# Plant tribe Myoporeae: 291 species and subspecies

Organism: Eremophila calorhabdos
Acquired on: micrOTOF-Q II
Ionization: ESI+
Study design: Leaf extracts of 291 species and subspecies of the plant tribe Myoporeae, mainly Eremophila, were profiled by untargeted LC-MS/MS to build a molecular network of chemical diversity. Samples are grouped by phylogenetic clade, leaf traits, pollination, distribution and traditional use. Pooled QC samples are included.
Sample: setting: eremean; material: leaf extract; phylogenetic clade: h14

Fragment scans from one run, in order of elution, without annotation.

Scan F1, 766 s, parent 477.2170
257.1183 / 100%;
147.0466 / 43%;
313.1815 / 33%;
203.0733 / 21%;
243.0974 / 18%;
213.1265 / 18%;
109.1045 / 16%;
258.1179 / 16%;
239.1075 / 10%;
271.1348 / 10%;
95.0837 / 9%;
229.0868 / 9%;
201.0565 / 9%;
215.0653 / 8%;
245.1130 / 8%;
217.0871 / 8%;
295.1697 / 8%;
177.0623 / 8%;
171.0777 / 7%;
314.1945 / 7%;
205.0820 / 6%;
231.1047 / 6%;
81.0700 / 6%;
148.0469 / 5%;
269.1878 / 5%;
159.0828 / 5%;
123.1212 / 5%;
275.1160 / 5%

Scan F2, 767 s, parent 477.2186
257.1170 / 100%;
147.0443 / 60%;
203.0697 / 37%;
313.1792 / 30%;
213.1268 / 20%;
271.1317 / 18%;
258.1208 / 17%;
201.0550 / 14%;
109.0997 / 13%;
239.1066 / 13%;
229.0876 / 10%;
159.0798 / 10%;
243.0988 / 9%;
314.1903 / 9%;
245.1215 / 9%;
81.0697 / 8%;
295.1731 / 8%;
217.0957 / 8%;
231.1005 / 8%;
205.0844 / 8%;
191.0730 / 6%;
177.0562 / 6%;
119.0447 / 6%;
148.0475 / 5%;
206.0868 / 5%;
214.1365 / 5%;
199.1093 / 5%;
145.0645 / 5%

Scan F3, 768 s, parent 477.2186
257.1169 / 100%;
147.0437 / 42%;
203.0706 / 22%;
258.1187 / 21%;
239.1033 / 19%;
313.1795 / 19%;
271.1318 / 18%;
213.1283 / 18%;
201.0550 / 13%;
159.0799 / 10%;
215.0723 / 9%;
81.0677 / 9%;
295.1639 / 9%;
215.0987 / 8%;
177.0524 / 7%;
245.1206 / 7%;
243.1047 / 7%;
191.0698 / 7%;
217.0868 / 6%;
204.0698 / 6%;
205.0836 / 6%;
253.1266 / 6%;
272.1363 / 5%;
240.1031 / 5%;
185.0910 / 5%;
269.1880 / 5%;
145.0663 / 5%;
214.1269 / 5%

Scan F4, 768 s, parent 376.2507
292.1956 / 100%;
302.1830 / 78%;
293.1948 / 41%;
209.1291 / 37%;
125.0907 / 29%;
358.2527 / 25%;
344.3128 / 19%;
304.2071 / 18%;
275.1755 / 17%

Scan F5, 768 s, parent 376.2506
293.1852 / 100%;
302.1860 / 96%;
292.2003 / 75%;
209.1321 / 57%;
275.1709 / 41%;
218.1287 / 28%;
358.2451 / 27%;
303.1877 / 21%;
210.1271 / 17%;
294.1869 / 15%;
186.0242 / 14%;
208.1489 / 11%

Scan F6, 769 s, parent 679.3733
331.1865 / 100%;
313.1799 / 74%;
275.1288 / 50%;
332.1951 / 22%;
314.1832 / 18%;
349.2009 / 15%;
276.1271 / 9%;
350.2001 / 8%;
295.1736 / 8%;
257.1263 / 7%;
331.1010 / 6%;
329.1712 / 5%;
333.2070 / 5%;
215.1549 / 5%;
175.1328 / 5%

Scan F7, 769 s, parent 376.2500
302.1859 / 100%;
292.2012 / 55%;
293.1883 / 54%;
303.1874 / 24%;
209.1302 / 20%;
358.2579 / 12%;
275.1944 / 12%;
294.2004 / 11%;
218.1255 / 10%;
125.0698 / 8%;
208.1457 / 7%;
210.1276 / 7%;
57.0678 / 6%;
359.2473 / 5%;
137.1478 / 5%;
303.2766 / 5%;
219.1202 / 5%

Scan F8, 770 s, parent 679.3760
331.1904 / 100%;
313.1765 / 74%;
349.2012 / 38%;
275.1257 / 38%;
332.1952 / 23%;
314.1817 / 11%;
257.1266 / 9%;
276.1347 / 9%;
261.1152 / 6%;
203.0677 / 5%;
350.2044 / 5%;
376.2845 / 5%

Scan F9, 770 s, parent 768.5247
376.2586 / 100%;
393.2829 / 62%;
377.2617 / 16%;
394.2898 / 15%;
395.2863 / 4%

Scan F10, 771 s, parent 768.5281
376.2591 / 100%;
393.2882 / 62%;
394.2841 / 26%;
377.2608 / 21%;
378.2720 / 3%

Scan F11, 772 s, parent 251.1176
189.0902 / 100%;
190.0948 / 17%;
176.0777 / 14%;
220.1102 / 13%;
202.0936 / 11%;
175.0749 / 10%;
192.0783 / 10%;
203.0678 / 10%;
207.1143 / 9%;
233.1170 / 9%;
187.0789 / 8%;
218.0864 / 7%;
200.0807 / 7%;
128.0707 / 6%;
163.0816 / 6%;
231.1078 / 5%;
161.0612 / 5%;
116.0831 / 4%;
205.0860 / 4%;
147.0813 / 4%;
146.0845 / 4%;
117.0809 / 4%;
83.0482 / 4%;
200.1280 / 4%;
133.1024 / 4%;
188.1060 / 4%

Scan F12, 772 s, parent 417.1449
251.1258 / 100%;
220.1079 / 76%;
233.1180 / 49%;
207.1013 / 36%;
189.0923 / 31%;
83.0486 / 25%;
202.0988 / 25%;
221.1167 / 22%;
203.1072 / 18%;
181.0846 / 18%;
252.1287 / 18%;
149.0196 / 13%;
218.0943 / 10%;
234.1185 / 10%;
190.0958 / 8%;
192.0743 / 7%;
219.0981 / 6%;
191.1039 / 6%;
159.0816 / 5%;
236.1051 / 4%;
165.0495 / 4%;
208.1086 / 4%;
175.0757 / 4%;
139.0534 / 4%;
176.0962 / 4%;
205.0902 / 4%;
222.1204 / 4%;
181.1917 / 3%

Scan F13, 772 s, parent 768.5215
376.2562 / 100%;
393.2876 / 75%;
377.2681 / 24%;
394.2865 / 18%;
378.2628 / 4%;
395.2824 / 4%

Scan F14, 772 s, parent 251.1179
189.0896 / 100%;
190.0963 / 23%;
203.0722 / 21%;
220.1076 / 17%;
202.0971 / 16%;
187.0746 / 12%;
159.0786 / 12%;
175.0755 / 10%;
200.0871 / 8%;
176.0816 / 8%;
204.0771 / 8%;
192.0796 / 7%;
233.1219 / 7%;
188.0774 / 6%;
191.0718 / 5%;
171.0790 / 5%;
157.0582 / 5%;
221.1133 / 5%;
181.0818 / 4%;
145.0767 / 4%;
205.0961 / 4%;
155.0590 / 3%;
218.0945 / 3%;
172.0890 / 3%;
186.0648 / 3%;
133.0605 / 3%;
161.0593 / 3%

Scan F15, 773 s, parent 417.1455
251.1276 / 100%;
233.1178 / 75%;
220.1081 / 66%;
207.1015 / 32%;
189.0908 / 30%;
202.1003 / 26%;
221.1124 / 24%;
83.0479 / 23%;
252.1311 / 16%;
203.1035 / 14%;
234.1177 / 11%;
181.0887 / 11%;
149.0232 / 10%;
190.0979 / 7%;
205.0860 / 7%;
192.0791 / 7%;
177.0905 / 6%;
218.0963 / 6%;
159.0792 / 6%;
236.0962 / 6%;
219.0953 / 5%;
188.0853 / 4%;
208.1133 / 4%;
206.0952 / 4%;
176.0811 / 4%;
200.0818 / 4%;
166.0625 / 3%;
151.0790 / 3%

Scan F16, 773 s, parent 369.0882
135.0450 / 100%;
173.0604 / 82%;
217.0488 / 32%;
143.0499 / 28%;
149.0232 / 26%;
199.0373 / 21%;
151.0758 / 15%;
115.0512 / 13%;
187.0394 / 11%;
293.0754 / 10%;
136.0492 / 10%;
159.0443 / 9%;
185.0583 / 8%;
145.0635 / 8%;
203.0697 / 8%;
144.0492 / 7%;
161.0602 / 6%;
267.0644 / 6%;
174.0620 / 6%;
151.0367 / 6%;
189.0543 / 5%;
200.0541 / 5%;
247.0845 / 5%;
263.0757 / 5%;
175.0748 / 4%;
188.0411 / 4%;
150.0264 / 4%;
339.0893 / 4%

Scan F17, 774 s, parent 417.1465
251.1281 / 100%;
220.1088 / 81%;
233.1183 / 48%;
207.1003 / 35%;
189.0912 / 31%;
83.0496 / 26%;
252.1286 / 23%;
202.0981 / 22%;
221.1160 / 21%;
203.1031 / 19%;
234.1197 / 10%;
181.0880 / 10%;
149.0235 / 8%;
192.0811 / 8%;
219.1005 / 6%;
205.0875 / 6%;
190.0959 / 6%;
206.0974 / 6%;
218.0973 / 6%;
208.1047 / 5%;
236.0998 / 4%;
222.1298 / 4%;
177.0860 / 4%;
237.1028 / 3%

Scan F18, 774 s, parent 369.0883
135.0438 / 100%;
173.0594 / 54%;
149.0235 / 22%;
143.0493 / 20%;
217.0502 / 17%;
151.0743 / 17%;
187.0371 / 12%;
199.0392 / 12%;
174.0607 / 11%;
115.0543 / 10%;
136.0447 / 9%;
293.0763 / 6%;
145.0623 / 6%;
185.0588 / 6%;
237.0524 / 5%;
247.0641 / 5%;
339.0773 / 5%;
201.0547 / 5%;
235.0818 / 4%;
159.0436 / 4%;
165.0524 / 4%;
263.0647 / 3%;
218.0502 / 3%;
151.0362 / 3%;
267.0747 / 3%;
161.0563 / 3%

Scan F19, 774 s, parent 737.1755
247.0604 / 100%;
217.0488 / 57%;
135.0441 / 19%;
351.0884 / 16%;
248.0625 / 14%;
218.0521 / 8%;
369.0973 / 8%;
229.0483 / 8%;
173.0577 / 7%;
267.0655 / 5%;
307.1025 / 5%;
203.0717 / 5%;
352.0892 / 4%;
185.0609 / 3%

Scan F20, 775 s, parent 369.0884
135.0439 / 100%;
173.0593 / 68%;
143.0487 / 24%;
217.0486 / 24%;
149.0257 / 22%;
151.0747 / 18%;
199.0404 / 17%;
174.0600 / 15%;
115.0531 / 13%;
136.0479 / 11%;
187.0375 / 11%;
185.0598 / 10%;
201.0553 / 8%;
293.0807 / 7%;
145.0620 / 6%;
151.0413 / 6%;
159.0477 / 5%;
275.0676 / 4%;
188.0408 / 4%;
267.0655 / 4%;
321.0703 / 4%;
263.0637 / 4%;
247.0662 / 4%;
179.0346 / 4%;
339.1179 / 3%;
117.0695 / 3%;
131.0489 / 3%

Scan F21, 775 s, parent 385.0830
149.0244 / 100%;
247.0600 / 87%;
151.0389 / 64%;
189.0543 / 61%;
135.0450 / 42%;
201.0539 / 31%;
199.0396 / 31%;
217.0504 / 27%;
229.0508 / 20%;
173.0587 / 17%;
257.1167 / 17%;
143.0477 / 15%;
233.0423 / 15%;
248.0659 / 14%;
131.0459 / 10%;
161.0575 / 10%;
150.0268 / 9%;
171.0424 / 9%;
187.0347 / 8%;
136.0488 / 8%;
137.0601 / 7%;
205.0499 / 7%;
159.0468 / 7%;
355.0787 / 7%;
152.0437 / 7%;
203.0687 / 6%;
167.0703 / 6%;
202.0586 / 6%

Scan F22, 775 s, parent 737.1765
247.0596 / 100%;
217.0494 / 64%;
135.0444 / 29%;
351.0859 / 23%;
248.0641 / 11%;
218.0517 / 9%;
229.0511 / 9%;
369.0962 / 8%;
203.0665 / 5%;
307.0994 / 5%;
267.0607 / 5%;
185.0606 / 4%;
173.0634 / 4%;
352.0990 / 3%

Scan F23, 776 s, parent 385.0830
149.0230 / 100%;
247.0594 / 88%;
151.0381 / 67%;
189.0544 / 62%;
135.0429 / 37%;
201.0545 / 31%;
217.0504 / 25%;
199.0388 / 23%;
229.0498 / 23%;
173.0589 / 19%;
233.0418 / 15%;
248.0626 / 14%;
150.0265 / 11%;
203.0727 / 10%;
152.0413 / 10%;
161.0584 / 9%;
257.1223 / 9%;
187.0360 / 8%;
159.0421 / 8%;
131.0508 / 7%;
171.0451 / 6%;
179.0364 / 6%;
200.0425 / 6%;
121.0275 / 6%;
165.0565 / 6%;
234.0489 / 5%;
145.0624 / 5%;
93.0320 / 4%

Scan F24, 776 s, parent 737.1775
247.0594 / 100%;
217.0498 / 62%;
135.0453 / 21%;
351.0836 / 17%;
248.0643 / 12%;
369.0920 / 11%;
229.0511 / 10%;
218.0551 / 9%;
307.0923 / 7%;
267.0643 / 6%;
203.0685 / 5%;
173.0603 / 5%;
185.0591 / 5%;
219.0611 / 4%;
352.0904 / 3%

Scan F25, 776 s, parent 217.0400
115.0538 / 100%;
159.0441 / 47%;
143.0490 / 12%;
173.0621 / 11%;
199.0405 / 10%;
187.0444 / 10%;
116.0622 / 9%;
103.0530 / 9%;
117.0672 / 7%;
174.0596 / 6%;
73.0670 / 6%;
172.0450 / 6%;
119.0786 / 5%

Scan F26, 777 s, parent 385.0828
149.0232 / 100%;
247.0599 / 87%;
151.0392 / 54%;
189.0548 / 49%;
201.0537 / 28%;
217.0499 / 27%;
135.0442 / 25%;
229.0498 / 24%;
199.0393 / 19%;
248.0642 / 12%;
233.0437 / 12%;
173.0618 / 10%;
161.0591 / 9%;
150.0259 / 9%;
159.0424 / 9%;
203.0700 / 9%;
257.1169 / 7%;
143.0465 / 6%;
165.0525 / 5%;
190.0583 / 5%;
355.0840 / 5%;
205.0490 / 4%;
152.0387 / 4%;
171.0416 / 4%;
139.0381 / 4%;
115.0535 / 4%;
174.0587 / 4%;
136.0531 / 4%

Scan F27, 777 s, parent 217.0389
115.0544 / 100%;
159.0424 / 35%;
199.0497 / 17%;
143.0474 / 17%;
116.0581 / 16%;
131.0539 / 12%;
173.0584 / 7%;
103.0535 / 7%;
187.0410 / 6%;
95.0907 / 5%;
174.1404 / 5%

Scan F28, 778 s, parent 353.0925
135.0441 / 100%;
149.0230 / 17%;
136.0465 / 11%;
137.0579 / 7%;
323.0930 / 5%;
150.0268 / 3%

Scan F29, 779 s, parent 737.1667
247.0603 / 100%;
217.0508 / 52%;
135.0439 / 23%;
351.0866 / 16%;
229.0482 / 12%;
248.0611 / 10%;
218.0517 / 9%;
352.0954 / 6%;
173.0596 / 6%;
185.0629 / 6%;
267.0676 / 6%;
307.0933 / 6%;
369.0972 / 6%;
203.0685 / 5%;
339.0901 / 3%;
219.0598 / 3%

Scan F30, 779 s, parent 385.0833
247.0596 / 100%;
149.0233 / 90%;
189.0551 / 57%;
151.0391 / 56%;
135.0441 / 24%;
199.0385 / 20%;
201.0526 / 20%;
217.0477 / 20%;
248.0647 / 17%;
229.0492 / 12%;
165.0552 / 12%;
233.0421 / 12%;
150.0274 / 12%;
203.0655 / 11%;
187.0766 / 9%;
161.0578 / 9%;
205.0821 / 8%;
157.0644 / 8%;
131.0497 / 8%;
152.0420 / 8%;
190.0593 / 7%;
312.0930 / 7%;
173.0605 / 7%;
175.0747 / 7%;
355.0789 / 7%;
257.1162 / 7%;
136.0491 / 6%;
159.0645 / 6%

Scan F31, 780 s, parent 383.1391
149.0228 / 100%;
247.0597 / 82%;
189.0562 / 44%;
135.0435 / 42%;
151.0384 / 42%;
165.0555 / 19%;
312.0982 / 19%;
151.0707 / 16%;
217.0481 / 11%;
229.0460 / 10%;
199.0414 / 9%;
298.0766 / 9%;
365.1283 / 9%;
201.0535 / 9%;
203.0660 / 8%;
248.0654 / 8%;
233.0486 / 7%;
136.0492 / 7%;
150.0254 / 7%;
313.1035 / 7%;
325.1095 / 6%;
335.1198 / 6%;
355.0710 / 6%;
166.0546 / 6%;
334.1132 / 6%;
282.0839 / 6%;
159.0415 / 5%;
277.1117 / 5%

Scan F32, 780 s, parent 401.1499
312.0996 / 100%;
165.0540 / 48%;
313.1038 / 29%;
189.0926 / 28%;
151.0770 / 22%;
334.1133 / 15%;
203.0683 / 15%;
365.1376 / 14%;
335.1221 / 13%;
181.0879 / 12%;
201.0947 / 12%;
297.0779 / 12%;
325.1068 / 11%;
215.0696 / 11%;
135.0415 / 8%;
307.1252 / 8%;
282.0852 / 8%;
366.1480 / 7%;
334.1725 / 6%;
173.0601 / 6%;
217.0863 / 6%;
149.0243 / 6%;
319.1042 / 6%;
179.0293 / 5%;
175.0684 / 5%;
191.0698 / 5%;
338.1130 / 5%;
298.0830 / 5%

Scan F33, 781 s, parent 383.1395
149.0234 / 100%;
247.0605 / 94%;
189.0545 / 45%;
312.0967 / 45%;
135.0428 / 44%;
151.0393 / 40%;
165.0558 / 27%;
151.0743 / 19%;
215.0696 / 14%;
365.1375 / 14%;
334.1239 / 12%;
179.0326 / 11%;
201.0559 / 11%;
136.0488 / 11%;
150.0244 / 11%;
313.1073 / 10%;
298.0813 / 9%;
282.0858 / 8%;
217.0500 / 8%;
217.0856 / 8%;
159.0445 / 7%;
353.1324 / 7%;
131.0476 / 7%;
248.0716 / 7%;
245.0797 / 7%;
325.1154 / 7%;
205.0468 / 7%;
233.0458 / 7%

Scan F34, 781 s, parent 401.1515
312.1009 / 100%;
165.0550 / 46%;
151.0757 / 36%;
313.1057 / 28%;
189.0906 / 27%;
365.1350 / 20%;
203.0686 / 17%;
334.1237 / 14%;
215.0728 / 14%;
325.1114 / 13%;
350.1155 / 13%;
297.0807 / 12%;
152.0767 / 10%;
298.0823 / 10%;
353.1447 / 10%;
174.0707 / 9%;
335.1272 / 9%;
201.0919 / 9%;
338.1111 / 9%;
181.0830 / 9%;
190.0939 / 8%;
282.0924 / 8%;
203.1067 / 7%;
320.1084 / 7%;
314.1134 / 6%;
319.0946 / 6%;
217.0830 / 6%;
245.0826 / 6%

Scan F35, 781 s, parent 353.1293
135.0438 / 100%;
149.0223 / 17%;
201.0902 / 13%;
136.0483 / 9%;
252.0762 / 9%;
282.0886 / 9%;
304.1089 / 8%;
173.0589 / 8%;
151.0724 / 6%;
188.0810 / 5%;
283.0956 / 5%;
305.1099 / 5%;
308.1058 / 5%;
295.0924 / 5%;
231.0992 / 5%;
203.1030 / 4%;
267.0619 / 4%;
202.0895 / 4%;
283.1332 / 4%;
268.0756 / 4%;
323.0899 / 4%;
320.1009 / 4%;
274.0966 / 3%;
290.0886 / 3%;
137.0578 / 3%;
309.1111 / 3%

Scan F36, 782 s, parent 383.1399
149.0235 / 100%;
135.0450 / 76%;
247.0591 / 68%;
312.1020 / 54%;
165.0538 / 40%;
151.0400 / 35%;
313.1028 / 26%;
151.0746 / 25%;
215.0692 / 23%;
189.0547 / 22%;
334.1245 / 19%;
335.1171 / 17%;
298.0810 / 16%;
136.0498 / 15%;
233.0465 / 14%;
325.1055 / 14%;
201.0534 / 12%;
150.0227 / 12%;
217.0650 / 12%;
245.0787 / 12%;
365.1362 / 12%;
297.0725 / 11%;
353.0995 / 11%;
282.0838 / 10%;
179.0672 / 10%;
188.0784 / 10%;
199.0501 / 9%;
205.0475 / 9%

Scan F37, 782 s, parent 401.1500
312.0997 / 100%;
165.0559 / 52%;
313.1016 / 43%;
151.0756 / 33%;
189.0899 / 29%;
203.0686 / 20%;
335.1286 / 19%;
334.1224 / 18%;
365.1341 / 17%;
325.1087 / 17%;
215.0744 / 16%;
297.0790 / 12%;
201.0897 / 11%;
136.0543 / 10%;
298.0822 / 8%;
326.1144 / 7%;
174.0662 / 7%;
217.0893 / 7%;
350.1067 / 7%;
245.0820 / 7%;
181.0897 / 7%;
303.0975 / 7%;
282.0937 / 6%;
175.0711 / 6%;
231.0942 / 6%;
383.1580 / 6%;
190.0946 / 6%;
203.1068 / 6%

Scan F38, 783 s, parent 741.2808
233.0806 / 100%;
353.1385 / 96%;
203.0699 / 59%;
173.0600 / 42%;
249.1129 / 35%;
335.1267 / 32%;
189.0910 / 32%;
135.0438 / 29%;
354.1397 / 27%;
219.1018 / 19%;
234.0838 / 16%;
201.0909 / 15%;
323.1288 / 13%;
231.1023 / 13%;
151.0739 / 12%;
283.0947 / 11%;
282.0888 / 10%;
336.1261 / 9%;
185.0589 / 8%;
204.0743 / 7%;
250.1166 / 6%;
190.0962 / 5%;
324.1285 / 4%;
215.0661 / 4%;
174.0654 / 4%;
232.1041 / 4%;
177.0882 / 3%;
136.0498 / 3%

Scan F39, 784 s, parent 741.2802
353.1374 / 100%;
233.0805 / 95%;
203.0700 / 52%;
135.0448 / 32%;
173.0596 / 31%;
249.1125 / 30%;
335.1274 / 27%;
189.0909 / 25%;
219.1028 / 22%;
354.1418 / 20%;
201.0910 / 16%;
231.1009 / 14%;
151.0752 / 14%;
234.0856 / 11%;
283.0959 / 11%;
323.1271 / 10%;
204.0736 / 6%;
336.1272 / 6%;
185.0594 / 6%;
282.0889 / 6%;
250.1138 / 5%;
355.1457 / 5%;
174.0650 / 4%;
187.0761 / 4%;
220.1012 / 3%

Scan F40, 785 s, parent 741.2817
353.1382 / 100%;
233.0811 / 97%;
203.0708 / 55%;
173.0599 / 36%;
335.1281 / 36%;
135.0441 / 34%;
249.1126 / 29%;
189.0915 / 25%;
354.1427 / 24%;
219.1018 / 22%;
231.1011 / 16%;
201.0912 / 15%;
323.1284 / 14%;
151.0756 / 14%;
234.0836 / 14%;
283.0966 / 12%;
282.0880 / 8%;
185.0607 / 7%;
204.0760 / 6%;
336.1306 / 6%;
250.1140 / 6%;
174.0633 / 5%;
190.0941 / 4%;
215.0680 / 4%;
187.0773 / 3%;
232.1039 / 3%

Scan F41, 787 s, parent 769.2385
353.1398 / 100%;
233.0802 / 99%;
203.0681 / 64%;
173.0608 / 46%;
249.1166 / 40%;
335.1296 / 31%;
135.0435 / 29%;
354.1405 / 25%;
189.0914 / 24%;
247.0587 / 22%;
165.0531 / 21%;
151.0771 / 20%;
381.0955 / 18%;
217.0544 / 18%;
201.0911 / 16%;
297.0772 / 16%;
283.0960 / 13%;
219.1004 / 13%;
383.1434 / 13%;
231.1002 / 12%;
282.0897 / 11%;
215.0678 / 10%;
234.0867 / 10%;
323.1328 / 9%;
248.0569 / 8%;
324.1359 / 8%;
399.1005 / 8%;
336.1303 / 8%

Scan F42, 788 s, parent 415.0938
247.0603 / 100%;
277.0688 / 62%;
149.0224 / 53%;
179.0345 / 31%;
151.0386 / 29%;
189.0558 / 27%;
219.0658 / 20%;
231.0659 / 20%;
167.0716 / 19%;
203.0703 / 18%;
181.0497 / 15%;
248.0657 / 12%;
233.0395 / 9%;
165.0575 / 9%;
217.0449 / 9%;
201.0462 / 8%;
278.0755 / 8%;
135.0423 / 7%;
161.0612 / 6%;
190.0590 / 6%;
278.1153 / 6%;
199.0390 / 5%;
181.0891 / 5%;
259.0996 / 5%;
386.1447 / 5%;
189.1205 / 5%;
229.0477 / 5%;
220.0755 / 4%

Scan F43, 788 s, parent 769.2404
233.0799 / 100%;
353.1399 / 76%;
203.0710 / 55%;
173.0584 / 43%;
247.0584 / 34%;
135.0427 / 33%;
249.1094 / 29%;
335.1309 / 28%;
189.0927 / 23%;
231.1017 / 22%;
354.1440 / 22%;
201.0900 / 18%;
283.0964 / 16%;
297.0658 / 15%;
219.1014 / 15%;
381.0989 / 14%;
217.0460 / 14%;
151.0744 / 13%;
234.0848 / 13%;
323.1290 / 11%;
263.0893 / 10%;
383.1526 / 10%;
187.0611 / 10%;
323.1819 / 9%;
282.0882 / 9%;
165.0560 / 9%;
295.1447 / 9%;
324.1236 / 8%

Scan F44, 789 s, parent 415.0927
247.0614 / 100%;
277.0697 / 64%;
149.0238 / 64%;
189.0540 / 27%;
151.0391 / 25%;
203.0680 / 20%;
179.0343 / 20%;
181.0475 / 16%;
219.0645 / 15%;
248.0679 / 14%;
165.0545 / 11%;
231.0648 / 11%;
229.0459 / 10%;
278.0733 / 9%;
167.0694 / 9%;
233.0395 / 9%;
201.0552 / 8%;
150.0296 / 6%;
396.1023 / 6%;
173.0575 / 5%;
259.0609 / 5%;
395.1053 / 5%;
182.0767 / 5%;
135.0423 / 4%;
205.0563 / 4%;
220.0608 / 4%;
180.0367 / 4%;
169.0492 / 4%

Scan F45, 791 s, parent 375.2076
95.0484 / 100%;
302.1866 / 77%;
315.1886 / 71%;
83.0500 / 66%;
201.1238 / 59%;
297.1697 / 54%;
177.0567 / 43%;
67.0518 / 40%;
293.1809 / 38%;
296.1895 / 34%;
245.1074 / 34%;
292.2054 / 31%

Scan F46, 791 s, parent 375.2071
95.0483 / 100%;
83.0505 / 99%;
201.1293 / 81%;
293.1832 / 78%;
302.1860 / 71%;
293.2404 / 50%;
105.0791 / 42%;
123.1142 / 40%;
209.1364 / 37%;
201.1686 / 35%;
203.1489 / 33%;
113.0941 / 31%;
295.1721 / 31%;
173.0953 / 31%;
67.0535 / 29%;
193.1540 / 29%;
177.1358 / 29%;
133.1001 / 27%;
191.1351 / 27%;
185.1358 / 26%;
68.0550 / 26%;
149.0925 / 26%

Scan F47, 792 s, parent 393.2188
376.2594 / 100%;
377.2580 / 31%;
191.1398 / 25%;
95.0497 / 20%;
133.1015 / 17%;
201.1289 / 17%;
219.1357 / 14%;
237.1503 / 10%;
297.1657 / 10%;
175.1432 / 9%;
67.0527 / 7%;
185.1233 / 7%;
376.4062 / 6%;
107.0860 / 6%;
119.0869 / 5%;
298.2043 / 5%;
349.0581 / 5%;
127.0540 / 5%;
113.0958 / 5%;
231.1720 / 5%;
192.1484 / 5%

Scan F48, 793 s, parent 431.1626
203.0697 / 100%;
165.0551 / 86%;
181.0864 / 63%;
219.1021 / 62%;
342.1072 / 57%;
204.0786 / 31%;
215.0699 / 28%;
395.1486 / 23%;
166.0594 / 19%;
364.1278 / 19%;
231.1036 / 17%;
233.1180 / 13%;
343.1118 / 13%;
355.1141 / 13%;
217.0884 / 12%;
205.0831 / 12%;
327.0839 / 11%;
261.1157 / 10%;
365.1244 / 10%;
383.1547 / 9%;
233.0803 / 9%;
220.1046 / 9%;
368.1224 / 9%;
380.1325 / 9%;
352.1361 / 8%;
249.1151 / 8%;
312.0963 / 8%;
191.0711 / 7%

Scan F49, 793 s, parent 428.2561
165.0536 / 100%;
203.0701 / 85%;
181.0867 / 77%;
201.1262 / 68%;
342.1058 / 66%;
219.1035 / 64%;
297.1693 / 60%;
219.1353 / 39%;
215.0669 / 38%;
113.0973 / 27%;
255.1541 / 27%;
95.0504 / 27%;
237.1482 / 27%;
231.1016 / 24%;
395.1475 / 24%;
315.1970 / 22%;
191.1430 / 19%;
204.0749 / 18%;
175.1462 / 17%;
364.1298 / 16%;
375.2204 / 16%;
261.1093 / 16%;
269.1877 / 15%;
233.0780 / 15%;
95.0834 / 15%;
133.1026 / 12%;
383.1547 / 12%;
249.1186 / 11%

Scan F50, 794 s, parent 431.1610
203.0706 / 100%;
165.0543 / 97%;
181.0858 / 80%;
219.1006 / 79%;
342.1081 / 63%;
215.0686 / 42%;
204.0757 / 36%;
364.1270 / 24%;
395.1452 / 23%;
343.1167 / 22%;
231.1017 / 21%;
220.1040 / 18%;
217.0841 / 17%;
383.1480 / 17%;
166.0607 / 16%;
355.1108 / 16%;
205.0846 / 16%;
233.1138 / 14%;
249.1125 / 11%;
261.1101 / 11%;
233.0827 / 11%;
312.0974 / 10%;
175.0756 / 10%;
207.1025 / 10%;
352.1289 / 9%;
182.0898 / 8%;
368.1268 / 8%;
187.0777 / 8%

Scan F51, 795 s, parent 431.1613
165.0544 / 100%;
203.0704 / 92%;
219.1009 / 75%;
181.0863 / 70%;
342.1098 / 54%;
215.0714 / 37%;
204.0763 / 35%;
231.1001 / 26%;
395.1495 / 26%;
343.1160 / 22%;
364.1318 / 19%;
166.0597 / 16%;
383.1473 / 15%;
220.1042 / 15%;
217.0884 / 13%;
245.0811 / 12%;
205.0858 / 12%;
355.1176 / 11%;
233.0810 / 11%;
233.1141 / 11%;
261.1116 / 10%;
365.1377 / 9%;
207.1042 / 9%;
352.1302 / 9%;
81.0333 / 9%;
175.0764 / 8%;
173.0581 / 8%;
187.0727 / 8%
